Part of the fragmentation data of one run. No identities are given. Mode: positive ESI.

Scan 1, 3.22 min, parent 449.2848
x=59.0625 y=42 | x=104.9925 y=5 | x=315.2296 y=8 | x=367.2784 y=100 | x=389.2563 y=7 | x=389.2729 y=10 | x=449.2910 y=36

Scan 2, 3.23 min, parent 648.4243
x=125.0972 y=1 | x=153.0870 y=1 | x=171.1071 y=2 | x=175.1132 y=2 | x=185.1166 y=3 | x=193.1188 y=1 | x=256.2899 y=2 | x=256.3087 y=1 | x=257.3027 y=6 | x=259.1434 y=2 | x=259.1576 y=6 | x=303.1573 y=1 | x=310.1388 y=5 | x=323.2247 y=10 | x=323.2435 y=1 | x=339.1219 y=2 | x=339.2896 y=9 | x=367.2857 y=1 | x=370.2971 y=2 | x=390.2585 y=1 | x=390.2794 y=3 | x=462.2951 y=1 | x=507.3997 y=20 | x=607.4953 y=16 | x=613.4412 y=4 | x=631.4455 y=3 | x=646.3525 y=1 | x=648.4246 y=100

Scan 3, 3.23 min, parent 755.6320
x=59.0623 y=7 | x=250.1714 y=1 | x=329.2392 y=7 | x=411.2286 y=3 | x=411.2477 y=15 | x=411.2933 y=5 | x=695.4220 y=6 | x=695.4648 y=2 | x=695.4960 y=10 | x=695.5209 y=6 | x=755.6325 y=100

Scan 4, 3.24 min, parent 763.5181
x=309.2108 y=10 | x=383.2436 y=4 | x=383.2603 y=4 | x=401.2603 y=6 | x=419.2128 y=4 | x=419.2263 y=6 | x=419.3047 y=1 | x=475.3008 y=3 | x=578.5466 y=1 | x=615.3970 y=1 | x=629.4308 y=3 | x=635.5041 y=9 | x=653.5000 y=12 | x=690.4450 y=4 | x=690.4667 y=1 | x=690.4929 y=2 | x=703.3295 y=1 | x=703.4924 y=1 | x=727.5435 y=17 | x=727.5933 y=2 | x=763.5131 y=100

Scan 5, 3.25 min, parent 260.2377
x=54.9872 y=1 | x=91.0562 y=1 | x=98.9752 y=37 | x=119.0785 y=1 | x=132.0799 y=2 | x=133.0880 y=3 | x=140.0032 y=10 | x=146.0970 y=1 | x=147.1042 y=5 | x=158.9976 y=11 | x=159.0320 y=10 | x=160.1145 y=4 | x=161.1209 y=1 | x=174.1338 y=2 | x=175.1245 y=1 | x=177.0086 y=1 | x=200.0211 y=4 | x=200.0562 y=3 | x=219.0614 y=1 | x=219.0904 y=1 | x=232.2063 y=1 | x=260.2383 y=100

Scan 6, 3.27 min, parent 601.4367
x=59.0639 y=6 | x=133.0808 y=1 | x=256.2893 y=2 | x=256.3068 y=1 | x=336.2952 y=1 | x=413.3234 y=18 | x=454.3509 y=3 | x=481.2030 y=1 | x=481.2305 y=6 | x=498.2258 y=1 | x=525.3618 y=5 | x=525.3905 y=2 | x=541.2257 y=7 | x=541.2707 y=1 | x=541.3199 y=1 | x=541.3469 y=2 | x=543.3885 y=9 | x=601.4379 y=100

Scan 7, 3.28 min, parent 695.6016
x=59.0622 y=4 | x=350.1850 y=2 | x=350.2917 y=2 | x=350.3050 y=6 | x=351.3108 y=100 | x=367.2753 y=7 | x=413.2729 y=13 | x=580.5311 y=41 | x=635.3881 y=6 | x=635.4894 y=5 | x=675.5006 y=7 | x=695.6089 y=23

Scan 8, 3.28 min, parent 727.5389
x=301.1475 y=4 | x=309.2109 y=10 | x=323.2186 y=3 | x=323.2353 y=3 | x=342.3705 y=3 | x=342.3948 y=6 | x=383.2497 y=3 | x=383.2721 y=2 | x=443.2694 y=15 | x=607.4963 y=7 | x=623.2797 y=2 | x=667.5223 y=100 | x=668.5204 y=5 | x=727.5378 y=24

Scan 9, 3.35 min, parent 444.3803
x=59.0622 y=36 | x=185.1173 y=1 | x=309.2019 y=1 | x=309.2175 y=1 | x=310.2115 y=5 | x=323.2212 y=1 | x=324.2319 y=4 | x=345.2780 y=1 | x=383.2477 y=1 | x=384.2509 y=2 | x=409.3733 y=1 | x=426.4132 y=1 | x=427.2991 y=1 | x=427.3571 y=1 | x=427.3798 y=2 | x=444.3793 y=100

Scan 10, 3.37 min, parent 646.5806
x=256.2994 y=100 | x=270.3127 y=4 | x=301.1412 y=3 | x=646.5781 y=43

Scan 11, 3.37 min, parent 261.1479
x=98.9751 y=100 | x=99.9788 y=40 | x=141.0067 y=5 | x=158.9958 y=28 | x=159.0309 y=23 | x=159.9983 y=20 | x=160.0376 y=20 | x=226.1608 y=36

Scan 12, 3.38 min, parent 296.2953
x=121.0283 y=4 | x=149.0234 y=100 | x=205.0853 y=16 | x=279.1597 y=17 | x=296.2973 y=19

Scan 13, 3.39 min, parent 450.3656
x=59.0630 y=100 | x=60.0673 y=12 | x=60.0838 y=6 | x=149.0220 y=8 | x=270.3181 y=11 | x=349.2426 y=73 | x=367.2497 y=2 | x=368.2904 y=3 | x=390.2501 y=4 | x=390.3164 y=3 | x=391.2814 y=11 | x=409.2541 y=7 | x=409.2776 y=9 | x=409.3278 y=3 | x=415.3357 y=5 | x=433.2078 y=3

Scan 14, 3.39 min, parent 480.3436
x=88.1131 y=23 | x=89.1164 y=14 | x=90.1049 y=2 | x=123.1174 y=1 | x=149.0242 y=2 | x=155.0025 y=2 | x=167.9945 y=16 | x=211.1064 y=3 | x=223.0681 y=2 | x=239.1423 y=2 | x=239.1554 y=2 | x=270.3115 y=4 | x=308.3314 y=18 | x=308.3548 y=1 | x=326.3455 y=17 | x=338.2011 y=3 | x=339.2865 y=7 | x=339.2963 y=7 | x=392.3469 y=1 | x=420.2076 y=2 | x=427.3464 y=4 | x=439.3339 y=5 | x=462.2474 y=19 | x=462.3389 y=16 | x=462.4545 y=4 | x=463.3351 y=2 | x=463.3914 y=12 | x=480.3500 y=100

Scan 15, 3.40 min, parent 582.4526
x=270.3140 y=100 | x=299.3089 y=3 | x=302.1349 y=5 | x=303.1510 y=2 | x=397.3727 y=7 | x=565.4485 y=9 | x=582.4496 y=43

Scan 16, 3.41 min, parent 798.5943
x=149.0222 y=17 | x=167.0328 y=5 | x=261.1482 y=3 | x=279.1593 y=7 | x=391.2845 y=100 | x=408.3103 y=6 | x=798.5858 y=22

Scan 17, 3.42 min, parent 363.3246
x=127.0738 y=1 | x=139.0710 y=1 | x=149.0210 y=4 | x=209.1508 y=11 | x=251.0447 y=1 | x=251.1258 y=1 | x=251.1989 y=36 | x=254.2531 y=1 | x=322.2419 y=1 | x=328.2767 y=1 | x=328.2946 y=3 | x=346.3011 y=5 | x=363.3230 y=100

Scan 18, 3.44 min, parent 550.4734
x=140.1417 y=3 | x=270.3136 y=64 | x=271.3184 y=100 | x=272.3227 y=50 | x=317.1049 y=6 | x=318.1105 y=2 | x=490.2506 y=12 | x=533.2658 y=3

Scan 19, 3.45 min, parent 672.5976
x=270.3174 y=3 | x=271.3129 y=3 | x=282.3151 y=100 | x=394.3115 y=5 | x=399.2407 y=2 | x=637.4717 y=4 | x=672.5929 y=24

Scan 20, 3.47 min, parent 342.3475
x=59.0628 y=15 | x=282.3134 y=6 | x=284.2950 y=19 | x=301.1405 y=100 | x=324.3253 y=6 | x=324.3588 y=8 | x=325.3082 y=5

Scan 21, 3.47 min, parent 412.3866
x=59.0575 y=11 | x=88.1094 y=7 | x=137.1313 y=8 | x=163.1444 y=5 | x=170.1728 y=18 | x=177.1662 y=9 | x=228.9715 y=5 | x=244.2579 y=17 | x=244.2713 y=25 | x=258.2694 y=6 | x=270.3326 y=12 | x=282.3117 y=54 | x=324.3323 y=19 | x=325.3239 y=10 | x=325.3435 y=19 | x=354.3406 y=100 | x=377.3268 y=41 | x=380.3844 y=21 | x=394.3891 y=28 | x=394.4340 y=14 | x=394.4480 y=7 | x=395.3458 y=62 | x=395.3608 y=21 | x=395.3848 y=63 | x=412.3826 y=79

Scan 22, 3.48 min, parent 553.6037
x=184.0732 y=4 | x=270.3153 y=100 | x=553.6061 y=19

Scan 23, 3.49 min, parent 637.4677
x=89.0613 y=3 | x=133.0859 y=4 | x=177.1086 y=1 | x=177.1163 y=2 | x=221.1376 y=2 | x=256.3031 y=1 | x=265.1617 y=1 | x=270.3176 y=2 | x=297.3181 y=2 | x=301.1443 y=1 | x=309.1883 y=2 | x=341.3535 y=1 | x=355.7900 y=1 | x=385.3803 y=1 | x=496.4111 y=3 | x=502.8148 y=2 | x=581.2462 y=3 | x=619.4145 y=1 | x=628.9587 y=14 | x=628.9894 y=1 | x=629.4504 y=1 | x=635.4207 y=3 | x=637.4669 y=100

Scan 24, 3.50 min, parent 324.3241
x=57.0729 y=1 | x=69.0705 y=1 | x=83.0715 y=1 | x=100.0756 y=1 | x=110.0552 y=1 | x=127.0888 y=1 | x=139.0158 y=1 | x=149.0232 y=16 | x=205.0862 y=8 | x=223.0762 y=1 | x=223.1099 y=1 | x=262.0067 y=1 | x=279.0938 y=1 | x=279.1588 y=13 | x=279.1849 y=1 | x=282.1889 y=1 | x=282.3239 y=1 | x=289.1672 y=4 | x=306.2068 y=1 | x=306.2881 y=2 | x=306.3229 y=1 | x=307.2020 y=2 | x=324.3279 y=100

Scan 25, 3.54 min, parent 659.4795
x=89.0599 y=1 | x=133.0838 y=1 | x=133.0883 y=2 | x=177.1158 y=3 | x=265.1643 y=2 | x=268.2982 y=1 | x=268.3121 y=2 | x=269.1289 y=1 | x=269.2134 y=2 | x=269.3052 y=5 | x=270.3181 y=1 | x=301.1391 y=8 | x=341.3472 y=2 | x=349.3180 y=1 | x=350.3239 y=1 | x=413.2614 y=7 | x=441.2689 y=1 | x=519.2844 y=1 | x=539.2715 y=2 | x=597.2002 y=1 | x=599.2518 y=2 | x=599.4667 y=2 | x=624.4495 y=5 | x=641.5012 y=1 | x=641.7300 y=2 | x=650.9696 y=11 | x=657.3803 y=2 | x=659.4807 y=100

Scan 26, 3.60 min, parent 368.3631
x=59.0625 y=70 | x=71.0624 y=1 | x=88.1127 y=11 | x=89.1146 y=9 | x=267.1153 y=2 | x=298.3089 y=3 | x=308.2980 y=1 | x=308.3215 y=2 | x=310.3040 y=5 | x=323.3183 y=3 | x=326.3216 y=2 | x=333.2815 y=2 | x=350.2796 y=2 | x=350.3435 y=2 | x=350.3857 y=4 | x=351.2498 y=2 | x=351.3398 y=2 | x=368.3647 y=100

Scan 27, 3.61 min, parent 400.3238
x=88.0777 y=1 | x=88.0835 y=2 | x=88.1132 y=22 | x=95.0886 y=2 | x=102.1284 y=8 | x=103.0890 y=3 | x=103.1319 y=4 | x=109.0993 y=2 | x=256.2934 y=2 | x=296.3302 y=9 | x=298.3125 y=10 | x=299.3152 y=12 | x=308.3233 y=5 | x=308.3369 y=7 | x=311.2898 y=3 | x=312.2876 y=2 | x=347.3296 y=1 | x=354.3051 y=3 | x=364.3883 y=7 | x=365.3347 y=3 | x=365.3516 y=1 | x=382.3461 y=6 | x=382.4019 y=33 | x=383.2707 y=2 | x=383.2891 y=2 | x=383.3108 y=4 | x=383.3599 y=7 | x=400.3275 y=100

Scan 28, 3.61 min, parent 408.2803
x=71.0878 y=3 | x=113.1322 y=3 | x=149.0230 y=100 | x=167.0334 y=15 | x=261.1477 y=3 | x=279.1593 y=12 | x=348.2589 y=5 | x=391.2856 y=60 | x=408.2800 y=14

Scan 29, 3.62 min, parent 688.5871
x=149.0232 y=8 | x=167.0329 y=3 | x=279.1578 y=4 | x=297.3340 y=4 | x=298.3108 y=100 | x=298.3448 y=46 | x=391.2856 y=27 | x=392.2923 y=2 | x=393.2947 y=4 | x=431.2278 y=4 | x=551.2842 y=6 | x=671.3403 y=12

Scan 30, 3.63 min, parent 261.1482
x=98.9749 y=100 | x=99.9815 y=35 | x=107.0476 y=11 | x=123.0862 y=29 | x=135.0832 y=20 | x=139.9992 y=39 | x=152.1036 y=9 | x=158.9967 y=22 | x=159.0278 y=13 | x=159.0394 y=9 | x=159.9949 y=18 | x=201.0233 y=10 | x=201.0374 y=10 | x=219.1321 y=10 | x=244.1227 y=11 | x=261.1511 y=82

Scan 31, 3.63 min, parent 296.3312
x=121.0285 y=3 | x=149.0231 y=95 | x=205.0865 y=18 | x=279.1591 y=19 | x=296.3319 y=100

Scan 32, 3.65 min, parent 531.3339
x=58.0655 y=3 | x=59.0613 y=6 | x=59.0670 y=3 | x=74.0987 y=5 | x=140.1433 y=5 | x=411.1816 y=9 | x=417.3105 y=6 | x=474.9088 y=6 | x=474.9318 y=9 | x=531.3386 y=100

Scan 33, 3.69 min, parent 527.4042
x=59.0631 y=2 | x=71.0621 y=9 | x=73.0332 y=2 | x=89.0605 y=4 | x=133.0833 y=6 | x=177.1164 y=7 | x=265.1630 y=3 | x=340.2161 y=1 | x=341.3430 y=2 | x=382.3085 y=3 | x=392.7486 y=2 | x=416.0332 y=3 | x=467.0876 y=1 | x=509.3814 y=5 | x=510.3927 y=15 | x=518.8846 y=26 | x=518.9061 y=20 | x=527.4002 y=100

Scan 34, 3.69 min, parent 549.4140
x=89.0604 y=3 | x=128.9534 y=1 | x=133.0890 y=7 | x=155.0934 y=2 | x=161.0010 y=2 | x=177.1124 y=5 | x=199.1291 y=5 | x=204.9815 y=10 | x=270.3155 y=21 | x=271.3194 y=37 | x=298.3479 y=2 | x=309.1997 y=6 | x=312.3585 y=1 | x=317.1048 y=27 | x=335.1235 y=2 | x=405.1980 y=2 | x=406.2357 y=2 | x=414.7603 y=4 | x=415.2390 y=1 | x=489.1511 y=2 | x=489.2487 y=39 | x=489.2753 y=4 | x=513.1744 y=1 | x=532.2775 y=6 | x=540.9044 y=30 | x=549.4175 y=100

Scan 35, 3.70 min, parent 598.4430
x=298.3460 y=3 | x=299.3082 y=3 | x=300.3188 y=3 | x=301.1404 y=100 | x=320.2911 y=3 | x=538.2202 y=4

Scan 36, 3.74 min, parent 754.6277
x=298.3472 y=57 | x=401.2232 y=6 | x=457.2856 y=9 | x=459.2859 y=2 | x=754.6232 y=100

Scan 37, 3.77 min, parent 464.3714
x=74.0977 y=36 | x=88.1130 y=7 | x=102.1327 y=2 | x=124.9940 y=1 | x=125.0050 y=1 | x=149.0288 y=1 | x=184.0747 y=1 | x=376.3547 y=2 | x=404.3592 y=6 | x=423.3312 y=21 | x=429.0940 y=1 | x=429.3338 y=1 | x=446.3060 y=8 | x=447.2991 y=3 | x=464.3766 y=100

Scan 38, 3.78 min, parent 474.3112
x=289.0987 y=5 | x=345.1618 y=19 | x=401.2253 y=74 | x=457.2883 y=100 | x=474.3130 y=12

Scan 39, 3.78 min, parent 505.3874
x=59.0634 y=3 | x=87.0402 y=2 | x=89.0562 y=1 | x=133.0829 y=7 | x=146.1030 y=2 | x=155.0995 y=3 | x=177.1115 y=13 | x=221.1440 y=10 | x=370.7441 y=4 | x=392.2863 y=1 | x=423.3027 y=1 | x=488.3662 y=5 | x=496.8549 y=3 | x=496.8781 y=31 | x=503.3302 y=12 | x=505.3868 y=100

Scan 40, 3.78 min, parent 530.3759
x=58.0693 y=19 | x=74.1004 y=38 | x=140.1202 y=3 | x=140.1488 y=44 | x=301.2833 y=4 | x=417.2977 y=34 | x=473.9155 y=55 | x=474.4179 y=49 | x=489.2446 y=21 | x=495.4417 y=5 | x=530.3729 y=100

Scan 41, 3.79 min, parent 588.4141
x=59.0616 y=5 | x=86.0980 y=8 | x=104.1063 y=16 | x=132.1394 y=100 | x=135.0625 y=8 | x=191.1375 y=3 | x=269.1473 y=4 | x=279.1668 y=7 | x=298.3493 y=15 | x=310.3462 y=25 | x=310.3604 y=14 | x=315.1902 y=8 | x=529.3142 y=8 | x=529.3370 y=46 | x=553.4291 y=16

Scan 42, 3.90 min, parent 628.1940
x=73.0483 y=2 | x=207.0328 y=5 | x=223.0626 y=24 | x=241.0746 y=4 | x=266.9995 y=16 | x=281.0512 y=17 | x=297.0820 y=9 | x=341.0200 y=18 | x=355.0698 y=83 | x=371.1017 y=100 | x=389.1107 y=3 | x=429.0889 y=13 | x=445.1205 y=27 | x=593.1653 y=8 | x=611.1623 y=4 | x=611.1877 y=2 | x=628.1971 y=86

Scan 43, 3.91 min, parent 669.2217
x=59.0619 y=13 | x=219.0885 y=1 | x=278.1311 y=1 | x=279.0758 y=1 | x=279.0923 y=2 | x=279.1081 y=1 | x=279.1211 y=2 | x=279.1407 y=2 | x=279.2874 y=2 | x=391.3130 y=1 | x=391.3398 y=8 | x=413.2497 y=1 | x=413.2690 y=4 | x=424.1405 y=2 | x=473.9253 y=7 | x=520.8835 y=2 | x=520.9833 y=1 | x=529.9847 y=3 | x=565.1999 y=1 | x=588.9653 y=2 | x=589.4535 y=1 | x=607.0631 y=1 | x=609.1253 y=1 | x=609.2646 y=2 | x=609.3291 y=6 | x=625.1171 y=1 | x=652.4517 y=1 | x=669.2227 y=100

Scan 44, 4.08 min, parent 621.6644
x=284.3309 y=100 | x=338.3431 y=33 | x=621.6629 y=20

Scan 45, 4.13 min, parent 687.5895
x=149.0229 y=20 | x=150.0252 y=6 | x=167.0320 y=3 | x=205.0867 y=4 | x=262.1520 y=2 | x=279.1602 y=15 | x=280.1623 y=10 | x=284.3310 y=100 | x=285.3345 y=6 | x=297.3257 y=3 | x=368.3941 y=2 | x=391.2833 y=39 | x=392.2872 y=58 | x=409.3125 y=3 | x=687.5911 y=63

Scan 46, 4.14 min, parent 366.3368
x=88.1131 y=100 | x=110.0602 y=4 | x=279.0963 y=3 | x=296.3311 y=3 | x=348.3271 y=19 | x=366.3373 y=41

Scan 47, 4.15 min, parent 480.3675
x=85.1012 y=3 | x=88.1132 y=51 | x=89.1156 y=17 | x=153.0515 y=9 | x=167.9931 y=14 | x=238.1504 y=3 | x=284.3313 y=100 | x=285.3395 y=5 | x=294.2093 y=3 | x=307.2410 y=4 | x=339.2857 y=5 | x=339.2968 y=10 | x=379.2041 y=2 | x=392.3275 y=8 | x=402.3420 y=2 | x=420.3503 y=24 | x=420.3728 y=5 | x=422.3926 y=3 | x=445.3663 y=6 | x=445.4215 y=2 | x=462.2457 y=6 | x=462.2658 y=8 | x=462.3001 y=3 | x=462.3699 y=3 | x=462.4435 y=4 | x=463.3705 y=5 | x=463.3871 y=4 | x=478.8654 y=4

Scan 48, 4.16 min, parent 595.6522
x=284.3315 y=100 | x=298.3092 y=10 | x=595.6451 y=15

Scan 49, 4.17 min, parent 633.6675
x=284.3316 y=100 | x=285.3362 y=3 | x=350.3453 y=11 | x=354.4081 y=21 | x=355.3439 y=2 | x=355.4124 y=35 | x=616.4641 y=3 | x=633.6603 y=31

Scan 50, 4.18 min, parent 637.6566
x=284.3315 y=100 | x=285.3388 y=5 | x=354.3355 y=5 | x=354.3712 y=3 | x=550.4424 y=4 | x=577.4154 y=2 | x=637.6584 y=33

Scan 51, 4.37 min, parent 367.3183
x=88.1131 y=100 | x=89.1170 y=35 | x=110.0604 y=3 | x=111.0611 y=3 | x=162.1337 y=3 | x=280.0938 y=3 | x=297.3324 y=4 | x=301.1344 y=4 | x=322.3081 y=15 | x=339.3493 y=4 | x=349.3233 y=10 | x=349.3545 y=5

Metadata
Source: Mus musculus
Treatment: high-fat diet plus streptozotocin
Material: dorsal root ganglia
Time: 24 weeks of age
Strain: C57BL/6
Data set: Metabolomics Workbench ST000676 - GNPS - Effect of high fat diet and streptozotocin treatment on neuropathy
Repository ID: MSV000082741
